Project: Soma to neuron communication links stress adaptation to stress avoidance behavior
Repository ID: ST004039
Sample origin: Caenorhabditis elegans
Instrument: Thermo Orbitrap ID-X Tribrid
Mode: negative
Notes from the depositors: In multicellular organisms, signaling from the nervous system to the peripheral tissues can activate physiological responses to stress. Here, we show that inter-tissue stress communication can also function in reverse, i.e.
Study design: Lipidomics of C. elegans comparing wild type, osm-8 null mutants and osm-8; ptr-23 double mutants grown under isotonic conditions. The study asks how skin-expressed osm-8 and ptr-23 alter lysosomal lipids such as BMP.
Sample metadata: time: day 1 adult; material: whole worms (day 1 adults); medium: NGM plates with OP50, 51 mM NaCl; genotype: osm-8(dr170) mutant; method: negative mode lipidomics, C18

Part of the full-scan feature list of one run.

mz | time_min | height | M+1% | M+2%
467.374 | 15.25 | 4.6e4 | - | -
466.310 | 15.25 | 4.5e4 | - | -
503.213 | 15.25 | 4.2e4 | - | -
520.284 | 15.25 | 3.5e4 | - | -
413.218 | 15.27 | 1.2e5 | - | -
764.559 | 15.27 | 1.1e5 | - | -
427.197 | 15.27 | 9.1e4 | - | -
441.249 | 15.27 | 7.2e4 | - | -
501.234 | 15.27 | 7.0e4 | - | -
411.311 | 15.27 | 6.6e4 | - | -
321.192 | 15.27 | 5.9e4 | - | -
557.333 | 15.27 | 5.6e4 | - | -
513.270 | 15.27 | 5.5e4 | - | -
280.236 | 15.27 | 5.4e4 | - | -
589.359 | 15.27 | 5.4e4 | - | -
459.187 | 15.27 | 5.3e4 | - | -
425.290 | 15.27 | 5.1e4 | - | -
471.296 | 15.27 | 4.6e4 | - | -
483.332 | 15.27 | 4.6e4 | - | -
395.316 | 15.27 | 4.5e4 | - | -
405.249 | 15.27 | 4.3e4 | - | -
257.212 | 15.27 | 4.1e4 | - | -
389.254 | 15.27 | 3.9e4 | - | -
770.613 | 15.30 | 2.0e5 | 39 | -
327.254 | 15.30 | 1.7e5 | - | -
820.606 | 15.30 | 1.1e5 | - | -
533.296 | 15.30 | 1.1e5 | - | -
357.228 | 15.30 | 8.8e4 | - | -
411.348 | 15.30 | 8.0e4 | - | -
299.223 | 15.30 | 7.9e4 | - | -
261.170 | 15.30 | 7.2e4 | - | -
431.265 | 15.30 | 6.8e4 | - | -
587.307 | 15.30 | 6.5e4 | - | -
529.301 | 15.30 | 6.4e4 | - | -
591.338 | 15.30 | 6.1e4 | - | -
605.317 | 15.30 | 5.9e4 | - | -
563.307 | 15.30 | 5.5e4 | - | -
499.291 | 15.30 | 5.4e4 | - | -
463.328 | 15.30 | 5.2e4 | - | -
340.293 | 15.30 | 5.0e4 | - | -
393.176 | 15.30 | 5.0e4 | - | -
543.317 | 15.30 | 5.0e4 | - | -
409.332 | 15.30 | 4.9e4 | - | -
483.369 | 15.30 | 4.6e4 | - | -
323.150 | 15.30 | 4.4e4 | - | -
469.281 | 15.30 | 4.4e4 | - | -
543.354 | 15.30 | 4.2e4 | - | -
401.290 | 15.30 | 4.2e4 | - | -
339.217 | 15.30 | 4.0e4 | - | -
295.155 | 15.30 | 4.0e4 | - | -
547.239 | 15.30 | 4.0e4 | - | -
633.312 | 15.30 | 3.9e4 | - | -
700.528 | 15.32 | 2.1e5 | - | -
812.542 | 15.32 | 1.9e5 | 54 | -
815.543 | 15.32 | 1.7e5 | 53 | -
833.610 | 15.32 | 1.4e5 | - | -
329.233 | 15.32 | 1.1e5 | - | -
850.628 | 15.32 | 1.1e5 | 61 | -
355.249 | 15.32 | 8.5e4 | - | -
399.275 | 15.32 | 7.7e4 | - | -
806.590 | 15.32 | 7.5e4 | - | -
391.233 | 15.32 | 6.9e4 | - | -
415.270 | 15.32 | 6.8e4 | - | -
385.295 | 15.32 | 6.3e4 | - | -
434.211 | 15.32 | 6.1e4 | - | -
453.234 | 15.32 | 5.8e4 | - | -
369.228 | 15.32 | 5.2e4 | - | -
561.328 | 15.32 | 5.1e4 | - | -
551.271 | 15.32 | 5.0e4 | - | -
462.242 | 15.32 | 4.6e4 | - | -
294.179 | 15.32 | 4.5e4 | - | -
448.227 | 15.32 | 4.1e4 | - | -
909.669 | 15.32 | 4.0e4 | - | -
603.302 | 15.32 | 3.6e4 | - | -
455.337 | 15.35 | 5.9e4 | - | -
469.353 | 15.35 | 5.7e4 | - | -
573.328 | 15.35 | 5.6e4 | - | -
823.609 | 15.35 | 4.8e4 | - | -
376.205 | 15.35 | 3.8e4 | - | -
309.134 | 15.35 | 3.8e4 | - | -
253.181 | 15.35 | 3.5e4 | - | -
928.625 | 15.37 | 1.0e5 | 65 | -
713.535 | 15.40 | 6.5e4 | - | -
687.520 | 15.42 | 2.2e5 | - | -
772.585 | 15.42 | 1.1e5 | - | -
577.323 | 15.42 | 4.4e4 | - | -
446.247 | 15.42 | 3.7e4 | - | -
768.554 | 15.45 | 2.3e5 | 52 | -
402.221 | 15.45 | 4.0e4 | - | -
254.220 | 15.45 | 3.7e4 | - | -
1454.095 | 15.47 | 1.6e5 | 99 | -
890.549 | 15.47 | 9.7e4 | 70 | -
775.585 | 15.47 | 8.9e4 | - | -
789.539 | 15.47 | 8.0e4 | - | -
811.521 | 15.47 | 5.0e4 | - | -
549.255 | 15.47 | 4.4e4 | - | -
357.119 | 15.47 | 3.8e4 | - | -
284.122 | 15.47 | 3.5e4 | - | -
830.591 | 15.50 | 1.4e5 | - | -
814.595 | 15.50 | 1.1e5 | - | -
